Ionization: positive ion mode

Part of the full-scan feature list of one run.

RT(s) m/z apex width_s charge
1055 147.932 8.1e0 4 -
1055 692.681 3.7e1 5 -
1055 128.146 3.2e1 4 -
1055 534.505 2.5e1 5 -
1055 506.477 1.8e1 3 -
1055 584.614 1.5e1 4 -
1055 130.165 1.1e1 4 -
1056 129.992 3.0e1 10 -
1056 654.618 2.8e1 7 -
1056 413.275 2.8e1 3 -
1056 145.987 2.6e1 7 -
1056 768.712 1.8e1 3 -
1056 607.593 3.1e1 6 -
1056 655.601 2.9e1 3 -
1056 588.557 2.1e1 4 -
1056 726.683 1.5e1 8 -
1057 688.648 3.3e1 3 -
1057 700.657 2.5e1 7 -
1057 657.612 2.5e1 5 -
1057 766.737 1.7e1 3 -
1057 593.580 3.0e1 5 -
1057 565.552 2.6e1 4 -
1057 540.553 2.6e1 3 -
1057 530.850 2.2e1 3 -
1057 583.599 1.9e1 5 -
1057 571.490 1.8e1 4 -
1058 671.634 2.1e1 5 -
1058 102.090 2.1e1 6 -
1058 631.593 3.7e1 13 -
1058 642.594 3.4e1 10 -
1058 129.988 2.5e1 13 -
1058 870.790 2.1e1 4 -
1058 813.696 1.7e1 3 -
1059 633.610 3.8e1 5 -
1059 675.665 3.0e1 4 -
1059 736.689 2.4e1 5 -
1059 685.638 2.0e1 5 -
1059 666.821 2.0e1 7 -
1059 582.595 3.7e1 5 -
1059 469.942 3.7e1 4 -
1059 520.478 2.8e1 5 -
1059 611.655 1.8e1 8 -
1059 743.676 1.5e1 7 -
1059 851.733 9.1e0 3 -
1060 401.947 2.8e1 8 -
1060 560.518 2.3e1 6 -
1060 593.592 3.6e1 6 -
1060 554.573 2.4e1 4 -
1060 597.514 1.8e1 5 -
1060 713.658 1.6e1 5 -
1061 563.536 3.0e1 4 -
1061 512.529 2.1e1 6 -
1061 217.114 1.9e1 4 -
1061 774.812 8.6e0 4 -
1061 556.483 8.1e0 5 -
1061 703.668 2.7e1 3 -
1061 553.567 2.4e1 3 -
1062 631.585 3.8e1 7 -
1062 669.603 3.0e1 6 -
1062 522.513 2.7e1 5 -
1062 129.992 2.6e1 5 -
1062 391.300 1.2e1 5 -
1062 630.597 3.6e1 5 -
1062 556.577 2.1e1 5 -
1062 515.429 1.2e1 4 -
1063 619.586 3.8e1 8 -
1063 539.539 2.7e1 6 -
1063 614.565 2.5e1 9 -
1063 497.502 1.2e1 4 -
1063 587.530 3.7e1 5 -
1063 685.632 2.5e1 5 -
1063 705.692 2.0e1 5 -
1063 326.888 1.7e1 3 -
1063 765.701 1.4e1 4 -
1064 658.619 3.8e1 9 -
1064 536.521 2.5e1 9 -
1064 565.541 3.3e1 5 -
1064 546.501 2.3e1 6 -
1065 554.566 3.8e1 5 -
1065 661.639 3.8e1 9 -
1065 649.644 3.5e1 5 -
1065 524.518 2.5e1 5 -
1065 740.704 1.4e1 4 -
1065 602.564 3.9e1 5 -
1065 647.615 3.7e1 3 -
1065 591.562 3.6e1 18 -
1065 577.553 3.4e1 9 -
1065 567.563 2.9e1 4 -
1065 600.547 2.9e1 3 -
1065 721.612 2.4e1 5 -
1065 654.619 2.3e1 5 -
1065 525.527 1.9e1 7 -
1066 540.558 2.7e1 6 -
1066 217.109 2.6e1 5 -
1066 708.672 2.5e1 3 -
1066 215.128 2.2e1 7 -
1066 136.024 1.3e1 3 -
1066 501.419 9.1e0 5 -
1066 552.555 3.8e1 6 -
1066 538.536 3.7e1 15 -
1066 553.541 2.8e1 3 -
1066 362.930 2.5e1 4 -
1066 545.473 2.0e1 10 -
1067 665.673 2.9e1 4 -
1068 725.608 1.7e1 4 -
1069 107.963 3.0e1 3 -
1069 611.647 1.9e1 11 -
1070 183.971 3.8e1 2 -
1070 178.995 2.4e1 5 -
1070 479.724 3.1e1 2 -
1070 158.005 3.0e1 7 -
1070 187.967 2.9e1 4 -
1071 142.966 3.0e1 4 -
1071 608.651 1.6e1 4 -
1072 199.993 2.7e1 4 -
1072 328.897 1.6e1 3 -
1072 466.795 1.3e1 6 -
1072 225.895 9.1e0 5 -
1073 446.719 2.7e1 5 -
1073 108.966 2.1e1 5 -
1073 353.835 2.9e1 4 -
1074 133.931 3.9e1 2 -
1074 859.465 6.1e0 3 -
1075 420.795 3.2e1 3 -
1075 418.798 1.3e1 3 -
1075 102.019 1.2e1 8 -
1075 103.958 8.1e0 4 -
1076 299.907 3.8e1 4 -
1076 294.866 2.4e1 4 -
1076 113.020 1.0e1 4 -
1076 554.706 7.1e0 5 -
1076 109.023 1.5e1 9 -
1077 494.821 2.9e1 3 -
1077 276.902 2.6e1 5 -
1077 144.987 2.6e1 10 -
1077 153.007 2.5e1 6 -
1077 127.966 1.5e1 5 -
1077 122.967 1.0e1 5 -
1077 100.017 9.1e0 3 -
1078 271.900 2.1e1 9 -
1078 176.974 1.9e1 7 -
1078 152.998 1.7e1 4 -
1078 127.457 1.7e1 7 -
1078 463.729 1.1e1 5 -
1078 201.004 2.6e1 4 -
1078 146.977 2.1e1 6 -
1079 276.907 2.8e1 6 -
1079 187.964 1.6e1 4 -
1079 130.010 1.0e1 5 -
1079 263.873 3.9e1 10 -
1079 140.962 2.4e1 10 -
1079 213.893 1.2e1 7 -
1080 145.933 3.6e1 6 -
1080 124.963 1.1e1 4 -
1081 183.987 3.1e1 8 -
1081 230.892 1.6e1 8 -
1082 285.899 2.5e1 7 -
1082 131.975 2.1e1 3 -
1082 452.738 7.1e0 3 -
1082 488.718 4.1e0 4 -
1082 238.371 1.6e1 5 -
1082 507.720 1.2e1 4 -
1083 276.901 2.9e1 9 -
1083 247.872 2.0e1 4 -
1083 295.887 1.7e1 3 -
1083 109.020 1.6e1 5 -
1083 525.706 1.2e1 4 -
1083 103.959 8.1e0 5 -
1083 108.965 8.0e0 4 -
1083 117.938 2.5e1 6 -
1083 146.979 1.6e1 4 -
1083 297.889 1.0e1 5 -
1084 201.001 2.0e1 5 -
1084 334.798 1.2e1 4 -
1084 148.972 1.1e1 5 -
1084 218.871 7.1e0 4 -
1084 105.962 7.1e0 4 -
1085 410.792 1.0e1 4 -
1085 334.867 8.1e0 4 -
1085 598.653 1.1e1 7 -
1085 404.810 1.0e1 5 -
1085 153.948 7.7e0 8 -
1085 265.880 7.1e0 4 -
1086 299.916 1.6e1 3 -
1086 156.001 6.9e0 5 -
1086 595.677 5.1e0 3 -
1087 145.952 2.5e1 4 -
1087 155.990 1.6e1 5 -
1087 263.871 3.1e1 7 -
1087 101.505 3.0e0 3 -
1088 480.729 2.7e1 6 -
1088 264.879 1.5e1 5 -
1088 102.506 5.1e0 3 -
1088 127.460 9.1e0 7 -
1088 180.986 7.1e0 3 -
1089 108.963 1.0e1 9 -
1089 334.876 9.1e0 5 -
1089 464.718 8.1e0 6 -
1089 570.696 6.1e0 3 -
1089 178.983 3.0e0 4 -
1089 509.722 3.1e1 5 -
1089 111.523 5.1e0 7 -
1090 303.893 2.7e1 7 -
1090 100.957 5.1e0 2 -
1090 244.875 2.4e1 4 -
1091 260.884 1.6e1 4 -
1091 291.862 1.1e1 3 -
1091 115.971 3.1e1 2 -
1091 100.509 1.8e1 15 -
1091 481.731 1.0e1 4 -
1092 318.796 2.0e1 5 -
1092 126.974 1.3e1 4 -
1092 417.836 6.1e0 3 -
1092 144.987 1.3e1 5 -
1092 127.457 6.1e0 2 -
1093 245.875 6.1e0 5 -
1093 158.014 1.3e1 4 -
1094 259.891 2.4e1 3 -
1094 184.988 1.9e1 6 -
1094 140.965 1.8e1 6 -
1094 276.903 2.0e1 8 -
1094 149.956 2.0e1 4 -
1094 454.781 8.1e0 3 -
1094 185.991 6.1e0 3 -
1094 105.963 5.1e0 4 -
1095 112.018 1.3e1 3 -
1095 406.796 9.1e0 5 -
1095 115.970 2.7e1 5 -
1095 139.027 4.1e0 6 -
1096 112.958 2.8e1 8 -
1096 310.843 6.1e0 4 -
1096 107.954 5.1e0 5 -
1096 143.048 4.1e0 5 -
1096 313.917 2.1e0 6 -
1097 137.968 1.0e1 4 -
1097 124.963 8.1e0 3 -
1097 208.944 3.4e0 3 -
1098 165.454 3.0e0 4 -
1099 125.962 7.1e0 4 -
1099 165.987 3.0e0 7 -
1099 164.951 2.0e0 4 -
1100 126.967 1.2e1 3 -
1100 414.746 6.1e0 5 -
1100 111.519 2.0e0 5 -
1101 241.888 1.5e1 3 -
1101 236.943 1.4e1 4 -
1101 303.890 1.3e1 5 -
1101 169.984 8.1e0 4 -
1101 451.787 5.6e0 5 -
1101 165.987 3.0e0 7 -
1102 110.021 2.0e1 3 -
1102 144.937 4.1e0 5 -
1102 343.812 2.0e0 6 -
1102 143.962 3.7e1 6 -
1102 102.013 4.1e0 5 -
1103 112.016 6.1e0 4 -
1103 151.958 6.1e0 3 -
1103 340.862 3.0e0 5 -
1104 115.971 2.0e1 8 -
1104 135.948 1.0e1 4 -
1104 109.970 5.1e0 3 -
1104 297.088 3.0e0 4 -
1104 111.974 2.5e1 6 -
1104 305.905 1.2e1 4 -
1105 110.528 3.0e0 4 -
1105 181.001 3.0e0 5 -
1105 304.889 1.0e1 7 -
1105 100.930 9.3e0 5 -
1105 100.508 7.1e0 4 -
1106 262.863 8.1e0 4 -
1107 361.799 6.4e0 4 -
1108 263.867 1.9e1 4 -
1108 154.965 1.2e1 4 -
1108 264.900 3.0e0 5 -
1109 410.791 6.1e0 4 -
1110 111.971 1.9e1 4 -
1110 145.939 3.6e1 6 -
1110 159.967 2.8e1 4 -
1111 114.969 2.7e1 8 -
1111 408.785 1.9e1 7 -
1112 113.912 3.0e0 4 -
1113 112.962 1.7e1 6 -
1113 114.974 1.5e1 5 -
1113 263.872 2.4e1 6 -
1113 415.766 6.1e0 3 -
1114 156.970 1.4e1 6 -
1114 264.868 7.1e0 4 -
1115 135.949 2.1e1 10 -
1116 143.958 2.8e1 5 -
1116 107.952 9.1e0 10 -
1116 149.958 5.1e0 5 -
1116 108.966 3.0e0 4 -
1116 137.963 3.0e0 4 -
1117 142.964 3.9e1 8 -
1118 117.940 2.8e1 19 -
1118 149.043 5.1e0 4 -
1118 513.843 4.1e0 4 -
1120 102.094 5.1e0 4 -
1120 408.793 1.9e1 4 -
1120 184.991 1.3e1 3 -
1120 304.904 9.1e0 4 -
1121 143.964 3.6e1 5 -
1121 155.002 1.1e1 10 -
1121 100.513 5.1e0 3 -
1122 100.929 9.1e0 3 -
1122 129.038 2.0e0 5 -
1122 163.947 1.8e1 17 -
1122 154.976 1.4e1 4 -
1123 258.890 2.8e1 3 -
1123 129.950 4.1e0 9 -
1123 334.875 2.0e0 6 -
1123 114.970 1.7e1 5 -
1125 139.028 6.1e0 3 -
1125 512.857 4.1e0 5 -
1126 391.284 2.0e0 6 -
1126 186.963 3.4e1 8 -
1126 143.963 3.3e1 8 -
1126 135.948 2.4e1 5 -
1127 100.934 1.3e1 12 -
1127 101.963 6.1e0 5 -
1128 139.962 2.1e1 4 -
1128 158.009 5.1e0 5 -
1128 654.577 2.0e0 4 -
1128 258.887 2.4e1 11 -
1129 532.838 3.0e0 2 -
1130 117.938 2.7e1 13 -
1130 256.884 4.1e0 5 -
1130 264.866 3.0e0 3 -
1130 111.039 4.1e0 2 -
1131 142.963 2.4e1 7 -
1132 102.088 4.1e0 4 -
1132 139.962 1.9e1 8 -
1132 185.992 4.1e0 8 -
1133 111.976 9.1e0 6 -
1134 106.992 6.1e0 2 -
1134 107.956 1.2e1 9 -
1134 116.951 6.1e0 4 -
1135 146.940 1.6e1 9 -
1135 149.948 5.1e0 4 -
1135 143.964 2.6e1 5 -
1135 111.033 3.0e0 7 -
1137 100.930 7.1e0 5 -
1138 263.874 1.4e1 5 -
1139 142.969 1.4e1 4 -
1139 131.974 4.1e0 5 -
1139 128.036 3.0e0 6 -
1139 246.865 1.2e1 10 -
1140 186.963 2.9e1 8 -
1140 276.912 6.1e0 4 -
1140 195.918 6.1e0 3 -
1141 201.861 3.0e0 3 -
1141 128.956 3.8e1 9 -
1141 135.949 2.9e1 11 -
1142 139.966 2.1e1 5 -
1143 154.965 5.1e0 4 -
1143 260.892 4.1e0 4 -
1143 157.039 3.0e0 3 -
1144 143.926 4.1e0 3 -
1144 146.937 1.6e1 5 -
1144 100.933 8.1e0 4 -
1144 101.043 3.0e0 6 -
1144 253.846 3.0e0 3 -
1145 143.963 2.7e1 3 -
1145 139.968 2.0e1 5 -
1145 107.953 1.2e1 9 -
1145 159.975 1.8e1 7 -
1145 182.974 9.1e0 5 -
1147 408.786 1.2e1 4 -
1148 414.751 3.0e0 7 -
1148 112.960 9.1e0 5 -
1149 149.026 5.1e0 3 -
1150 107.957 2.1e1 5 -
1151 246.869 7.1e0 3 -
1151 235.870 5.1e0 3 -
1151 161.975 3.0e0 4 -
1151 213.923 2.0e0 3 -
1152 142.965 1.8e1 12 -
1153 186.965 2.6e1 4 -
1153 100.931 1.0e1 4 -
1153 187.956 4.1e0 5 -
1153 111.973 3.7e0 7 -
1154 156.963 9.1e0 3 -
1154 116.960 4.1e0 7 -
1154 130.971 2.4e1 4 -
1154 263.873 1.2e1 6 -
1155 146.939 1.6e1 4 -
1156 100.935 1.0e1 4 -
1156 130.967 2.4e1 3 -
1156 125.967 2.0e0 3 -
1157 117.938 2.9e1 11 -
1157 149.952 5.1e0 3 -
1158 139.966 1.5e1 6 -
1158 135.951 2.9e1 16 -
1158 106.995 6.1e0 5 -
1159 107.075 2.0e0 3 -
1160 118.948 3.0e1 4 -
1160 129.043 2.0e0 4 -
1160 276.897 3.0e0 6 -
1161 107.956 1.3e1 4 -
1161 246.866 8.1e0 5 -
1161 303.892 5.1e0 5 -
1162 235.888 3.0e0 4 -
1162 118.944 2.3e1 5 -
1164 102.094 5.1e0 6 -
1166 142.968 1.6e1 6 -
1166 156.969 6.1e0 5 -
1166 129.042 3.0e0 5 -
1168 102.014 4.1e0 8 -
